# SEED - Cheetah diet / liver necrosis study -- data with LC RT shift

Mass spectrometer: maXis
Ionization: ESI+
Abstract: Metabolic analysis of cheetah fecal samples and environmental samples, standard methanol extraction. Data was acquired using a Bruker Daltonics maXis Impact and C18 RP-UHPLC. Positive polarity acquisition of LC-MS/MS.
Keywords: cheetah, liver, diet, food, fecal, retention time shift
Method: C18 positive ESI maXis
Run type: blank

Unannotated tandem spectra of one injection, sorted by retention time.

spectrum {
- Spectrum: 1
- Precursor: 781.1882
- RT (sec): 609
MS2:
MZ: 223.063 y: 7
MZ: 224.062 y: 2
MZ: 225.061 y: 3
MZ: 267.000 y: 2
MZ: 281.053 y: 3
MZ: 283.050 y: 2
MZ: 285.009 y: 4
MZ: 286.008 y: 3
MZ: 299.061 y: 7
MZ: 300.064 y: 5
MZ: 301.059 y: 3
MZ: 342.017 y: 2
MZ: 343.017 y: 2
MZ: 355.070 y: 13
MZ: 356.068 y: 8
MZ: 357.067 y: 11
MZ: 358.067 y: 4
MZ: 359.030 y: 5
MZ: 360.031 y: 3
MZ: 361.031 y: 3
MZ: 371.100 y: 3
MZ: 372.105 y: 3
MZ: 373.099 y: 3
MZ: 429.089 y: 3
MZ: 430.086 y: 3
MZ: 431.087 y: 4
MZ: 447.114 y: 2
MZ: 781.186 y: 100
}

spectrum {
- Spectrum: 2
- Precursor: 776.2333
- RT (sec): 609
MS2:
MZ: 73.047 y: 7
MZ: 149.044 y: 8
MZ: 223.063 y: 33
MZ: 224.063 y: 6
MZ: 225.044 y: 9
MZ: 266.997 y: 10
MZ: 281.050 y: 20
MZ: 285.010 y: 21
MZ: 297.080 y: 11
MZ: 299.062 y: 38
MZ: 300.062 y: 12
MZ: 301.061 y: 7
MZ: 341.017 y: 18
MZ: 355.070 y: 100
MZ: 356.071 y: 35
MZ: 357.067 y: 24
MZ: 359.028 y: 36
MZ: 360.029 y: 11
MZ: 361.029 y: 7
MZ: 371.101 y: 35
MZ: 372.102 y: 11
MZ: 373.097 y: 8
MZ: 415.033 y: 8
MZ: 429.089 y: 25
MZ: 430.090 y: 10
MZ: 431.086 y: 7
MZ: 445.120 y: 11
MZ: 446.117 y: 6
}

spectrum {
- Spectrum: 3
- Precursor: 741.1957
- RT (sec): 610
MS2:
MZ: 147.065 y: 20
MZ: 149.045 y: 43
MZ: 167.056 y: 25
MZ: 207.033 y: 9
MZ: 221.085 y: 12
MZ: 225.043 y: 19
MZ: 239.095 y: 27
MZ: 266.999 y: 9
MZ: 281.052 y: 47
MZ: 282.053 y: 17
MZ: 283.049 y: 10
MZ: 285.009 y: 10
MZ: 299.062 y: 100
MZ: 300.063 y: 26
MZ: 301.059 y: 14
MZ: 326.967 y: 8
MZ: 341.018 y: 27
MZ: 342.020 y: 9
MZ: 344.976 y: 13
MZ: 355.069 y: 27
MZ: 359.029 y: 48
MZ: 360.029 y: 15
MZ: 361.027 y: 10
MZ: 415.037 y: 30
MZ: 416.037 y: 15
MZ: 417.034 y: 10
MZ: 429.087 y: 14
MZ: 503.106 y: 11
}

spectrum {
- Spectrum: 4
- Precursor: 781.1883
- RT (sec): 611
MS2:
MZ: 167.056 y: 2
MZ: 223.065 y: 7
MZ: 224.064 y: 3
MZ: 225.045 y: 3
MZ: 266.999 y: 3
MZ: 281.051 y: 4
MZ: 282.053 y: 2
MZ: 285.011 y: 5
MZ: 286.013 y: 2
MZ: 287.009 y: 4
MZ: 299.064 y: 8
MZ: 300.064 y: 4
MZ: 301.060 y: 5
MZ: 343.017 y: 2
MZ: 355.069 y: 12
MZ: 356.071 y: 9
MZ: 357.070 y: 13
MZ: 358.068 y: 5
MZ: 359.030 y: 5
MZ: 359.062 y: 2
MZ: 360.031 y: 4
MZ: 361.026 y: 4
MZ: 371.100 y: 3
MZ: 372.102 y: 4
MZ: 373.099 y: 5
MZ: 429.095 y: 2
MZ: 431.087 y: 5
MZ: 781.187 y: 100
}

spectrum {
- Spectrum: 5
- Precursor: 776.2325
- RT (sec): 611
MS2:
MZ: 73.047 y: 6
MZ: 149.045 y: 11
MZ: 167.055 y: 7
MZ: 223.063 y: 31
MZ: 224.065 y: 7
MZ: 225.044 y: 13
MZ: 267.001 y: 10
MZ: 281.051 y: 17
MZ: 285.010 y: 18
MZ: 297.082 y: 9
MZ: 299.062 y: 44
MZ: 300.062 y: 11
MZ: 341.017 y: 16
MZ: 342.019 y: 7
MZ: 355.070 y: 100
MZ: 356.071 y: 38
MZ: 357.069 y: 23
MZ: 358.068 y: 6
MZ: 359.029 y: 37
MZ: 360.030 y: 8
MZ: 361.026 y: 6
MZ: 371.101 y: 30
MZ: 372.100 y: 12
MZ: 373.096 y: 9
MZ: 429.088 y: 21
MZ: 430.091 y: 11
MZ: 445.118 y: 8
MZ: 446.124 y: 6
}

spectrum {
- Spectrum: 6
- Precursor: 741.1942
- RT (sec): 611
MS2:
MZ: 73.047 y: 8
MZ: 147.066 y: 13
MZ: 149.045 y: 35
MZ: 167.056 y: 19
MZ: 207.032 y: 6
MZ: 221.085 y: 17
MZ: 225.043 y: 23
MZ: 239.096 y: 24
MZ: 266.997 y: 7
MZ: 281.051 y: 41
MZ: 282.051 y: 13
MZ: 285.008 y: 11
MZ: 299.062 y: 100
MZ: 300.064 y: 20
MZ: 301.059 y: 17
MZ: 326.968 y: 8
MZ: 341.018 y: 24
MZ: 342.021 y: 7
MZ: 344.977 y: 14
MZ: 355.069 y: 20
MZ: 356.070 y: 10
MZ: 359.028 y: 52
MZ: 360.029 y: 21
MZ: 361.027 y: 9
MZ: 415.037 y: 22
MZ: 416.041 y: 9
MZ: 417.035 y: 9
MZ: 433.296 y: 8
}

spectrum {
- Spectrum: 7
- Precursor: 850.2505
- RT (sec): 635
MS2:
MZ: 73.047 y: 5
MZ: 223.062 y: 21
MZ: 225.045 y: 5
MZ: 267.000 y: 7
MZ: 281.052 y: 12
MZ: 285.010 y: 13
MZ: 297.083 y: 8
MZ: 299.063 y: 35
MZ: 300.064 y: 7
MZ: 301.059 y: 6
MZ: 341.018 y: 11
MZ: 342.021 y: 5
MZ: 355.070 y: 100
MZ: 356.070 y: 35
MZ: 357.070 y: 21
MZ: 358.066 y: 5
MZ: 359.029 y: 29
MZ: 360.030 y: 7
MZ: 361.028 y: 6
MZ: 371.102 y: 37
MZ: 372.101 y: 10
MZ: 373.096 y: 10
MZ: 415.033 y: 5
MZ: 429.087 y: 26
MZ: 430.088 y: 12
MZ: 431.086 y: 5
MZ: 445.116 y: 13
MZ: 446.120 y: 5
}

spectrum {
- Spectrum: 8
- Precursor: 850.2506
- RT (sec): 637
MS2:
MZ: 73.047 y: 5
MZ: 149.045 y: 6
MZ: 167.055 y: 4
MZ: 223.064 y: 20
MZ: 224.065 y: 5
MZ: 225.043 y: 7
MZ: 266.998 y: 6
MZ: 281.051 y: 12
MZ: 285.010 y: 15
MZ: 297.082 y: 7
MZ: 299.062 y: 28
MZ: 300.062 y: 8
MZ: 301.061 y: 6
MZ: 341.018 y: 14
MZ: 342.020 y: 4
MZ: 355.070 y: 100
MZ: 356.071 y: 34
MZ: 357.067 y: 17
MZ: 359.029 y: 30
MZ: 360.029 y: 9
MZ: 361.028 y: 5
MZ: 371.101 y: 33
MZ: 372.101 y: 11
MZ: 373.095 y: 7
MZ: 429.088 y: 22
MZ: 430.090 y: 9
MZ: 431.087 y: 5
MZ: 445.119 y: 10
}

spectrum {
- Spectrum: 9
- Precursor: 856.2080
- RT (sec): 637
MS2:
MZ: 223.064 y: 10
MZ: 281.054 y: 5
MZ: 282.053 y: 6
MZ: 285.007 y: 7
MZ: 287.009 y: 5
MZ: 299.061 y: 14
MZ: 300.062 y: 10
MZ: 301.060 y: 9
MZ: 302.061 y: 5
MZ: 341.017 y: 6
MZ: 342.018 y: 5
MZ: 355.071 y: 24
MZ: 356.071 y: 23
MZ: 357.067 y: 34
MZ: 358.066 y: 14
MZ: 359.030 y: 10
MZ: 359.062 y: 6
MZ: 360.031 y: 9
MZ: 361.026 y: 12
MZ: 371.103 y: 7
MZ: 372.101 y: 8
MZ: 373.099 y: 9
MZ: 374.099 y: 7
MZ: 430.088 y: 5
MZ: 431.086 y: 8
MZ: 432.087 y: 6
MZ: 447.122 y: 5
MZ: 856.207 y: 100
}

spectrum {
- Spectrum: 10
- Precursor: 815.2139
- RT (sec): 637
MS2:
MZ: 73.047 y: 10
MZ: 147.065 y: 19
MZ: 149.044 y: 28
MZ: 167.056 y: 15
MZ: 221.084 y: 31
MZ: 225.044 y: 25
MZ: 239.095 y: 40
MZ: 240.096 y: 14
MZ: 241.092 y: 6
MZ: 266.999 y: 12
MZ: 281.051 y: 47
MZ: 282.052 y: 9
MZ: 283.052 y: 7
MZ: 285.011 y: 16
MZ: 299.061 y: 55
MZ: 300.062 y: 16
MZ: 301.058 y: 12
MZ: 341.016 y: 9
MZ: 355.070 y: 100
MZ: 356.070 y: 35
MZ: 357.070 y: 15
MZ: 358.070 y: 8
MZ: 359.030 y: 28
MZ: 360.030 y: 11
MZ: 400.979 y: 7
MZ: 401.989 y: 6
MZ: 415.036 y: 16
MZ: 416.038 y: 7
}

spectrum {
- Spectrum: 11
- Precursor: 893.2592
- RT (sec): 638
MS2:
MZ: 149.046 y: 8
MZ: 167.053 y: 13
MZ: 221.087 y: 10
MZ: 223.065 y: 14
MZ: 225.043 y: 9
MZ: 239.095 y: 12
MZ: 241.080 y: 7
MZ: 267.001 y: 10
MZ: 281.053 y: 15
MZ: 295.107 y: 8
MZ: 299.060 y: 36
MZ: 341.013 y: 9
MZ: 355.072 y: 100
MZ: 356.072 y: 44
MZ: 357.064 y: 16
MZ: 359.033 y: 23
MZ: 360.035 y: 14
MZ: 361.034 y: 6
MZ: 371.103 y: 38
MZ: 372.108 y: 8
MZ: 373.102 y: 11
MZ: 415.038 y: 8
MZ: 416.039 y: 7
MZ: 429.091 y: 18
MZ: 430.089 y: 6
MZ: 445.118 y: 7
MZ: 446.117 y: 8
MZ: 891.438 y: 6
}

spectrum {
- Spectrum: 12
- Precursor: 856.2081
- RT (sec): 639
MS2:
MZ: 223.063 y: 12
MZ: 224.064 y: 6
MZ: 225.042 y: 6
MZ: 267.004 y: 4
MZ: 268.996 y: 5
MZ: 281.053 y: 8
MZ: 282.053 y: 5
MZ: 285.012 y: 11
MZ: 287.009 y: 5
MZ: 299.061 y: 20
MZ: 300.064 y: 8
MZ: 301.059 y: 15
MZ: 341.020 y: 8
MZ: 343.011 y: 9
MZ: 355.073 y: 22
MZ: 356.072 y: 33
MZ: 357.068 y: 42
MZ: 358.066 y: 16
MZ: 359.029 y: 12
MZ: 360.029 y: 7
MZ: 361.026 y: 16
MZ: 371.103 y: 6
MZ: 372.102 y: 11
MZ: 373.097 y: 13
MZ: 430.090 y: 9
MZ: 431.089 y: 12
MZ: 432.089 y: 6
MZ: 856.209 y: 100
}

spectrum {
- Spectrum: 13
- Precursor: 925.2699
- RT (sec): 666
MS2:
MZ: 223.063 y: 22
MZ: 225.044 y: 7
MZ: 239.093 y: 6
MZ: 281.050 y: 11
MZ: 285.009 y: 16
MZ: 286.011 y: 6
MZ: 297.081 y: 10
MZ: 299.061 y: 28
MZ: 300.062 y: 9
MZ: 301.060 y: 5
MZ: 341.018 y: 10
MZ: 355.070 y: 100
MZ: 356.070 y: 30
MZ: 357.069 y: 23
MZ: 358.071 y: 6
MZ: 359.029 y: 30
MZ: 360.029 y: 11
MZ: 361.028 y: 8
MZ: 371.102 y: 46
MZ: 372.101 y: 18
MZ: 373.095 y: 12
MZ: 429.088 y: 40
MZ: 430.089 y: 16
MZ: 431.085 y: 9
MZ: 445.119 y: 16
MZ: 446.118 y: 6
MZ: 447.117 y: 6
MZ: 922.010 y: 8
}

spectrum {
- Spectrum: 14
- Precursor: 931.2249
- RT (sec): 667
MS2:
MZ: 80.949 y: 5
MZ: 267.005 y: 4
MZ: 283.052 y: 4
MZ: 301.059 y: 6
MZ: 302.056 y: 4
MZ: 343.008 y: 4
MZ: 355.070 y: 11
MZ: 356.069 y: 12
MZ: 357.068 y: 21
MZ: 358.071 y: 6
MZ: 359.026 y: 9
MZ: 359.070 y: 5
MZ: 360.024 y: 6
MZ: 361.025 y: 10
MZ: 371.102 y: 11
MZ: 372.100 y: 7
MZ: 373.098 y: 11
MZ: 374.100 y: 5
MZ: 375.097 y: 6
MZ: 429.094 y: 7
MZ: 430.092 y: 6
MZ: 431.080 y: 4
MZ: 432.100 y: 4
MZ: 433.094 y: 4
MZ: 447.116 y: 4
MZ: 929.103 y: 4
MZ: 929.226 y: 100
MZ: 931.223 y: 62
}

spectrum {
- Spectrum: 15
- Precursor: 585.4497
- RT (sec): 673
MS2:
MZ: 80.943 y: 4
MZ: 90.977 y: 4
MZ: 155.039 y: 3
MZ: 158.965 y: 4
MZ: 181.080 y: 3
MZ: 197.079 y: 4
MZ: 207.098 y: 3
MZ: 209.081 y: 6
MZ: 221.117 y: 4
MZ: 237.110 y: 4
MZ: 240.092 y: 3
MZ: 267.119 y: 4
MZ: 351.178 y: 3
MZ: 529.389 y: 5
MZ: 558.032 y: 3
MZ: 582.371 y: 10
MZ: 583.290 y: 4
MZ: 583.381 y: 5
MZ: 585.448 y: 100
}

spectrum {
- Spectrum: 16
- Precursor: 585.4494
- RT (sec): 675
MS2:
MZ: 115.964 y: 16
MZ: 123.039 y: 16
MZ: 190.900 y: 12
MZ: 193.083 y: 16
MZ: 209.076 y: 17
MZ: 211.091 y: 13
MZ: 253.109 y: 12
MZ: 311.150 y: 17
MZ: 325.156 y: 13
MZ: 529.393 y: 21
MZ: 582.374 y: 28
MZ: 585.452 y: 100
}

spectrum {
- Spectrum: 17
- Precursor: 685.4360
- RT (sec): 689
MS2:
MZ: 685.436 y: 100
}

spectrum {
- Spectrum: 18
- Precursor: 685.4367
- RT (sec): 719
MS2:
MZ: 123.041 y: 7
MZ: 158.961 y: 5
MZ: 181.082 y: 3
MZ: 195.098 y: 3
MZ: 226.952 y: 8
MZ: 237.105 y: 4
MZ: 385.178 y: 3
MZ: 683.452 y: 5
MZ: 683.560 y: 4
MZ: 683.634 y: 5
MZ: 685.437 y: 100
}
